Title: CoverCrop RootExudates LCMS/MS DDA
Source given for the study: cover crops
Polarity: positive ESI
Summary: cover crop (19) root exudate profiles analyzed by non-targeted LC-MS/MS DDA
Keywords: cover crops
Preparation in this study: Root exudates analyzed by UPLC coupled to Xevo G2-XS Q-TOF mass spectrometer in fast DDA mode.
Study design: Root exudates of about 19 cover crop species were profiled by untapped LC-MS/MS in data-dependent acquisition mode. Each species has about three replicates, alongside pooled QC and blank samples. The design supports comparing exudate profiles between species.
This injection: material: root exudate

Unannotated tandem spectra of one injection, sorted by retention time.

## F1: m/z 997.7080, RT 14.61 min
'403.1068','66'; '504.7490','100'; '667.9546','97'; '684.4194','86'; '710.9013','79'; '729.6252','66'; '775.2107','155'; '790.5734','72'; '908.6141','62'; '953.3613','72';
'959.7038','69'; '997.7038','999'

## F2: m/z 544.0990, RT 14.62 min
'105.1128','719'; '281.0196','759'; '284.0707','999'; '416.3996','919'; '517.2739','799'; '534.3036','799'

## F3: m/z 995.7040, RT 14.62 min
'204.0853','551'; '243.9395','530'; '311.3261','387'; '335.2258','469'; '410.2679','489'; '489.3686','999'; '551.2133','449'; '578.5125','551'; '665.4361','428'; '666.3811','387';
'692.4608','713'; '727.6224','530'; '790.5345','408'; '956.0443','510'; '959.7092','408'; '960.7122','387'; '968.9238','449'; '985.6942','387'; '986.6449','387'

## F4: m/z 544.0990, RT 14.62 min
'225.0842','856'; '250.9670','714'; '304.8807','785'; '352.7982','678'; '374.0578','714'; '384.1112','678'; '539.6113','999'

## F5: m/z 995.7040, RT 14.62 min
'87.0423','42'; '115.0753','35'; '157.1026','54'; '696.4774','28'; '728.4998','31'; '737.5112','30'; '769.1061','28'; '789.9284','47'; '795.5573','30'; '795.7466','39';
'816.0425','52'; '844.1202','38'; '853.6075','30'; '896.6644','28'; '995.6918','999'

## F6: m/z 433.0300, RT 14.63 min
'73.0460','225'; '73.0525','56'; '100.1071','34'; '101.1153','34'; '135.1193','30'; '147.0082','51'; '301.0606','34'; '326.9666','999'; '327.9550','161'; '327.9665','263';
'327.9854','46'; '328.9634','110'; '388.3721','30'; '393.2995','73'; '399.0054','39'; '400.9776','34'; '400.9911','30'; '401.9060','34'; '401.9743','57'; '415.0342','288';
'415.0498','209'; '415.0657','66'; '416.0355','194'; '416.0501','115'; '417.0341','30'

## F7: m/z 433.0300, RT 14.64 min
'73.0467','90'; '73.0514','39'; '233.1207','30'; '276.9358','27'; '278.0660','37'; '297.0414','73'; '313.1261','40'; '324.9848','27'; '326.9674','999'; '327.9583','98';
'327.9756','30'; '328.9665','111'; '328.9805','27'; '329.9566','31'; '344.0063','37'; '344.2424','27'; '371.8116','60'; '384.9470','26'; '400.9828','26'; '414.9059','26';
'415.0398','551'; '416.0367','210'

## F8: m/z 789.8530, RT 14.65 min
'275.0423','44'; '426.2725','47'; '504.2761','59'; '511.1704','35'; '580.5244','70'; '636.7533','55'; '659.4510','75'; '669.5325','32'; '685.1617','72'; '715.6454','33';
'730.5393','80'; '746.5843','33'; '761.1552','42'; '761.5165','44'; '761.5684','32'; '762.7316','38'; '789.8619','999'

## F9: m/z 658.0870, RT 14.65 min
'89.0581','89'; '233.1852','207'; '246.1902','202'; '344.7578','148'; '459.2916','212'; '582.1498','89'; '599.4478','113'; '631.4384','103'; '658.0954','999'

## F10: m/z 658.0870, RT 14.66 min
'133.0811','317'; '133.0884','646'; '163.1591','999'; '189.9903','349'; '197.1230','285'; '298.2805','285'; '493.1391','285'; '499.2796','285'; '517.8572','317'; '548.3051','285';
'603.5638','285'; '619.8264','491'; '631.3102','285'

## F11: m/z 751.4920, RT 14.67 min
'235.1623','163'; '271.1610','137'; '319.7319','170'; '343.0172','124'; '405.2770','118'; '453.4022','425'; '496.9016','131'; '651.4172','118'; '751.4943','999'

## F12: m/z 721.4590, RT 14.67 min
'111.0423','391'; '152.1159','456'; '157.1221','521'; '253.0770','760'; '283.2933','391'; '341.3381','391'; '380.3337','391'; '401.1619','413'; '461.0747','999'; '482.3913','760';
'503.3271','782'; '595.9724','413'; '651.4947','695'; '686.4736','456'; '692.7853','391'; '693.1314','413'; '693.1523','804'; '694.3671','478'

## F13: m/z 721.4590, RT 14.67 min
'59.0543','552'; '115.1166','736'; '127.1516','521'; '161.1167','276'; '257.1559','291'; '374.2740','583'; '391.3265','307'; '399.3861','429'; '400.0013','399'; '448.9779','322';
'475.9061','491'; '497.3158','460'; '651.4711','322'; '663.4595','705'; '684.5024','352'; '692.7898','368'; '693.3846','291'; '693.7173','352'; '721.4651','999'

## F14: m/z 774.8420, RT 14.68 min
'198.0798','45'; '384.4547','45'; '402.2868','45'; '431.3396','53'; '606.3181','45'; '637.4145','63'; '701.5406','63'; '707.4922','45'; '735.6071','50'; '774.8322','389';
'774.8530','999'

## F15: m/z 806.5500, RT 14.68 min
'103.0767','71'; '117.0895','57'; '130.0621','79'; '283.2678','55'; '369.3720','49'; '392.8873','85'; '413.2932','49'; '416.4950','71'; '468.2908','57'; '521.0366','74';
'702.9078','79'; '758.4939','66'; '769.6754','57'; '788.5900','63'; '806.5449','999'

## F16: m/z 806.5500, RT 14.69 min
'74.0929','50'; '84.0931','70'; '137.0710','167'; '166.1265','68'; '183.2119','78'; '187.1043','76'; '219.0975','50'; '354.0094','50'; '377.2609','55'; '443.1183','50';
'444.3224','55'; '491.3356','47'; '524.4801','65'; '535.3356','63'; '550.4559','89'; '551.4537','76'; '564.4648','52'; '577.0280','52'; '597.4868','50'; '612.3954','47';
'681.4341','125'; '695.8078','47'; '713.3052','76'; '743.4348','50'; '784.8538','60'; '789.2784','83'; '806.5519','999'

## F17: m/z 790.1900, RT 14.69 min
'89.0601','85'; '165.1747','70'; '169.0973','151'; '341.2072','45'; '369.1177','45'; '397.2755','68'; '447.2809','50'; '485.3273','201'; '561.0453','45'; '637.2522','50';
'658.1097','48'; '675.3464','60'; '727.4969','50'; '757.4952','45'; '790.2001','999'

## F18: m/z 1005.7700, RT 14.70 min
'418.8739','536'; '504.2856','560'; '659.1886','999'; '675.5119','536'; '711.1306','512'; '740.8853','439'; '787.8932','609'; '798.8441','463'; '900.2498','633'; '906.8696','633';
'920.9551','755'; '965.0289','463'; '983.3389','658'

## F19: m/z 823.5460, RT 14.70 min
'117.0872','56'; '285.2160','56'; '289.1957','61'; '480.3650','44'; '523.4133','44'; '658.1080','44'; '682.1868','56'; '716.9450','53'; '800.5322','92'; '808.6193','63';
'823.5503','999'

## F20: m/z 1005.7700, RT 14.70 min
'174.1267','179'; '360.2549','70'; '631.8063','64'; '760.5012','64'; '790.1829','144'; '815.9057','64'; '978.6423','58'; '991.3802','61'; '1005.7800','999'

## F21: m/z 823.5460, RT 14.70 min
'116.1057','37'; '117.0895','41'; '283.2725','49'; '306.0120','35'; '317.1557','39'; '455.3419','49'; '508.1928','37'; '549.4963','39'; '551.5201','39'; '603.0725','65';
'645.4389','39'; '729.6063','51'; '823.5485','999'

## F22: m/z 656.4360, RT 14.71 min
'117.0924','599'; '133.0853','454'; '343.2016','382'; '365.2116','400'; '380.2563','563'; '381.2556','527'; '395.2439','436'; '408.7764','999'; '429.3496','363'; '431.2397','454';
'460.8055','436'; '467.3803','363'; '475.4391','909'; '511.3261','327'; '540.3611','654'; '568.8488','327'; '579.4675','327'; '582.3743','363'; '589.8896','599'; '629.7485','363'

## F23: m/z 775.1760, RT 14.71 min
'107.9603','61'; '261.1850','51'; '273.2166','77'; '337.2003','42'; '395.0232','47'; '400.0709','65'; '415.2587','56'; '450.9409','70'; '504.3073','44'; '505.3294','42';
'575.2526','44'; '645.0101','42'; '711.2994','105'; '711.7601','63'; '729.4467','42'; '730.4277','77'; '765.2305','86'; '775.1862','999'

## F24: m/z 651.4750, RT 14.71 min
'156.1079','102'; '160.9511','131'; '187.1328','60'; '251.1529','62'; '430.7769','125'; '479.3191','51'; '501.4169','60'; '601.7220','68'; '623.2871','74'; '630.9161','51';
'651.4843','999'

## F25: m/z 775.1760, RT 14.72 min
'202.0944','77'; '332.2291','100'; '365.9244','92'; '425.0751','127'; '503.4415','107'; '529.3373','69'; '549.4963','77'; '561.2082','84'; '593.2502','69'; '623.1246','84';
'683.8441','88'; '691.5202','81'; '692.9692','77'; '708.4975','77'; '735.4688','84'; '735.9326','123'; '740.5764','77'; '758.8884','115'; '775.1804','999'

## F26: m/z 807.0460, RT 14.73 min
'179.1194','704'; '234.1303','454'; '331.2202','454'; '408.2992','658'; '419.2542','409'; '437.1891','477'; '497.4040','545'; '533.4040','431'; '533.4229','522'; '551.4601','999';
'561.0388','409'; '569.4574','500'; '582.4734','681'; '609.1407','431'; '724.9342','500'; '763.4006','409'; '779.4675','409'

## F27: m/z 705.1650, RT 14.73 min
'130.0995','718'; '197.0803','999'; '299.2642','624'; '375.1042','749'; '381.1216','593'; '387.7313','718'; '413.2587','655'; '424.7740','562'; '448.3047','655'; '489.3149','562';
'533.3405','749'; '552.3271','562'; '563.5000','843'; '594.5583','655'; '603.4112','655'; '624.9752','780'; '637.4008','687'; '641.9055','749'; '642.9282','937'; '647.5203','562';
'676.4922','749'; '678.4561','624'

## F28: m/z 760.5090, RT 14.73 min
'115.0718','44'; '209.1140','46'; '224.0476','42'; '245.2739','37'; '259.1646','42'; '263.9008','62'; '281.0504','42'; '281.0655','60'; '355.0588','37'; '355.0832','44';
'357.0704','73'; '371.1036','112'; '372.1039','42'; '373.0921','44'; '388.0122','46'; '429.0812','42'; '445.1302','87'; '445.1847','52'; '446.1283','37'; '486.9052','81';
'534.0660','40'; '582.3936','71'; '605.7395','91'; '642.9294','48'; '725.4882','37'; '760.5182','999'

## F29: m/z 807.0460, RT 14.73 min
'115.0749','32'; '117.0938','49'; '162.1034','29'; '208.1309','29'; '210.1113','58'; '487.9973','42'; '528.7703','53'; '575.4106','40'; '593.4993','29'; '612.7061','78';
'617.1844','44'; '665.4482','99'; '675.6635','36'; '704.2292','110'; '725.0030','42'; '749.5128','29'; '772.5934','44'; '807.0492','999'

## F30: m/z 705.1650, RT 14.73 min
'211.2148','618'; '214.7948','206'; '463.1541','350'; '496.3376','288'; '505.3212','288'; '509.8267','237'; '553.3216','329'; '583.8862','206'; '596.3605','216'; '607.3918','999';
'677.4666','247'; '685.7806','185'

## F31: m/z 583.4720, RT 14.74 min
'133.0853','347'; '281.2973','305'; '282.2780','958'; '282.3001','999'; '283.0419','361'; '289.0711','638'; '299.3006','513'; '299.3127','458'; '300.3104','625'; '336.2386','278';
'350.3540','597'; '445.2665','305'; '459.9508','472'; '481.1111','264'; '543.3452','264'; '544.4819','527'; '555.3212','278'

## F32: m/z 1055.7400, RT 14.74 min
'81.0264','645'; '253.2860','999'; '383.1721','580'; '829.2038','806'; '951.2714','580'; '972.6860','580'; '1001.7028','645'; '1015.2253','645'; '1036.1576','612'; '1036.6587','612';
'1048.2809','838'

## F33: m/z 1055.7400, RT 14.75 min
'232.1575','38'; '528.4232','40'; '651.1019','60'; '664.9998','44'; '769.0843','44'; '854.9485','48'; '937.5154','44'; '1011.4093','44'; '1055.7288','999'

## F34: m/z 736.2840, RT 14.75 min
'115.9639','461'; '128.0706','717'; '185.1333','512'; '255.2405','743'; '265.1038','487'; '272.1699','641'; '283.2623','538'; '305.0892','461'; '406.7699','512'; '510.4735','487';
'591.4855','487'; '621.0488','615'; '640.4229','820'; '656.6500','717'; '718.7200','538'; '736.2828','999'

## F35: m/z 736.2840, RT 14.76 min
'100.1128','142'; '260.9911','184'; '271.9610','156'; '338.2607','149'; '390.9968','999'; '448.2512','128'; '537.4425','205'; '542.8334','163'; '552.4266','255'; '570.3770','156';
'571.2732','234'; '601.2571','128'; '713.1863','142'

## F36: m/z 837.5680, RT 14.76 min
'117.0940','282'; '482.3175','219'; '507.3267','470'; '522.3965','188'; '548.4005','261'; '559.5002','271'; '559.5212','999'; '559.5536','188'; '560.5292','929'; '613.9222','282';
'638.4449','271'; '761.4978','209'; '791.4708','209'; '793.6483','198'; '797.0951','261'; '809.2144','292'; '820.5182','198'; '829.5099','219'

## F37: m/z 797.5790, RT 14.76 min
'117.0906','119'; '178.1285','143'; '231.1665','119'; '319.0597','167'; '367.9515','179'; '383.0775','125'; '384.7228','119'; '411.7648','513'; '462.2861','531'; '612.9108','328';
'753.5828','113'; '757.5286','149'; '762.6547','107'; '769.4708','125'; '769.6258','131'; '771.5698','131'; '779.1713','119'; '797.5764','999'

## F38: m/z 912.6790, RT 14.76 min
'117.0800','68'; '146.1270','88'; '175.1279','92'; '273.1846','88'; '283.0570','64'; '395.1065','125'; '492.9150','61'; '621.4272','75'; '640.4210','78'; '713.5395','95';
'774.0180','64'; '783.6483','85'; '788.8910','85'; '823.5457','64'; '826.4445','92'; '867.6450','85'; '871.5679','64'; '894.9614','78'; '895.5522','81'; '897.6259','251';
'912.6808','999'

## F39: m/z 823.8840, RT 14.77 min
'118.0934','55'; '210.1523','55'; '386.9257','72'; '470.3224','50'; '640.4161','69'; '692.4622','50'; '755.9568','50'; '823.8773','999'

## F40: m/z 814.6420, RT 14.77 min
'157.1352','115'; '176.0208','47'; '195.0659','70'; '244.1163','237'; '279.0958','52'; '291.2162','62'; '427.0401','47'; '441.2951','52'; '489.4548','65'; '499.3925','47';
'558.4089','47'; '559.1730','86'; '586.4476','68'; '671.9330','55'; '677.4371','47'; '713.5287','65'; '734.0115','62'; '751.8121','62'; '768.4950','49'; '769.4237','47';
'773.4683','76'; '804.6066','47'; '814.6446','999'

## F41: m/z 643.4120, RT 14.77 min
'123.0519','399'; '132.0135','363'; '133.0796','454'; '177.1184','980'; '320.2337','399'; '387.2198','327'; '424.7762','999'; '559.5228','934'; '561.0702','545'; '562.9581','381';
'583.4771','599'; '616.1132','509'; '641.4232','854'

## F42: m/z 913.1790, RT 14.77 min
'117.0901','52'; '129.1057','38'; '273.1957','115'; '358.0618','38'; '373.3806','42'; '389.2640','50'; '583.8920','59'; '613.3173','38'; '621.4207','38'; '680.4546','44';
'762.5099','48'; '867.5609','59'; '913.1912','999'

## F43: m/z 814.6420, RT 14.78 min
'126.1326','892'; '157.1275','713'; '221.0947','678'; '482.1722','642'; '519.3148','642'; '551.6988','856'; '662.4244','820'; '732.9549','713'; '768.6003','999'; '769.4803','642';
'797.6378','642'; '810.4164','678'

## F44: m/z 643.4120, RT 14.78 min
'117.0910','333'; '133.0851','578'; '157.1213','350'; '177.1079','350'; '206.1873','315'; '264.9872','350'; '266.1649','350'; '282.2004','333'; '327.3364','701'; '330.9844','350';
'373.2334','350'; '439.2849','403'; '459.2840','526'; '507.0487','350'; '512.0878','999'; '559.5172','894'; '562.8745','438'; '592.3770','333'; '621.3979','438'

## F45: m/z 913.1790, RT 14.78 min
'103.0390','151'; '215.1401','132'; '215.1482','119'; '233.1738','113'; '244.1660','414'; '302.2197','157'; '353.2387','113'; '360.2198','126'; '476.3347','226'; '490.3896','113';
'524.8929','138'; '533.3224','170'; '535.3466','132'; '580.3329','232'; '633.9071','113'; '664.4294','157'; '677.4478','113'; '688.8756','132'; '705.4603','132'; '782.3518','126';
'794.2018','126'; '828.6724','257'; '853.6158','126'; '876.6669','132'; '898.0746','163'; '905.5429','157'; '908.2633','126'; '913.1714','999'

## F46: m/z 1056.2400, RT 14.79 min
'239.7978','74'; '428.3433','68'; '432.0851','47'; '777.5274','50'; '794.5300','43'; '904.3023','81'; '971.8864','59'; '975.5214','41'; '1011.0014','101'; '1038.9415','41';
'1056.2297','999'

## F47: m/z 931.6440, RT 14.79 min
'509.3374','34'; '518.3011','51'; '565.3804','36'; '565.3928','82'; '588.8199','49'; '609.3995','49'; '672.4776','78'; '698.5359','47'; '789.5378','34'; '890.5635','56';
'931.6375','999'

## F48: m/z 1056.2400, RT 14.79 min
'463.2561','67'; '579.2087','32'; '580.1182','35'; '673.1083','38'; '824.2070','37'; '972.7302','40'; '1010.4126','29'; '1018.6872','34'; '1036.7588','40'; '1056.2312','999'

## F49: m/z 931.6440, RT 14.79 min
'192.9405','40'; '225.0514','41'; '237.2279','74'; '483.1093','41'; '705.4469','33'; '756.1974','72'; '779.5168','63'; '790.2919','40'; '823.9507','31'; '842.2552','43';
'843.1068','38'; '903.1406','71'; '922.6395','33'; '931.6376','999'

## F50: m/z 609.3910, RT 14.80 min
'178.1120','481'; '256.2217','647'; '293.2056','388'; '309.3351','500'; '355.0745','610'; '356.0747','333'; '376.8191','573'; '380.7591','370'; '381.2515','444'; '390.4218','796';
'403.2411','444'; '438.7978','685'; '443.2843','370'; '510.9732','388'; '518.9509','426'; '520.6542','462'; '537.5165','370'; '538.8997','351'; '545.3993','388'; '549.1979','481';
'567.4044','370'; '568.4446','370'; '576.9016','444'; '583.8765','999'; '597.9940','333'; '607.2136','351'

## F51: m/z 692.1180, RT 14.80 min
'254.1409','55'; '255.2293','34'; '397.4740','44'; '410.3646','36'; '422.9622','38'; '439.7946','50'; '510.7659','46'; '629.5975','34'; '639.6422','46'; '656.2615','88';
'659.5580','38'; '664.4546','40'; '692.1273','999'
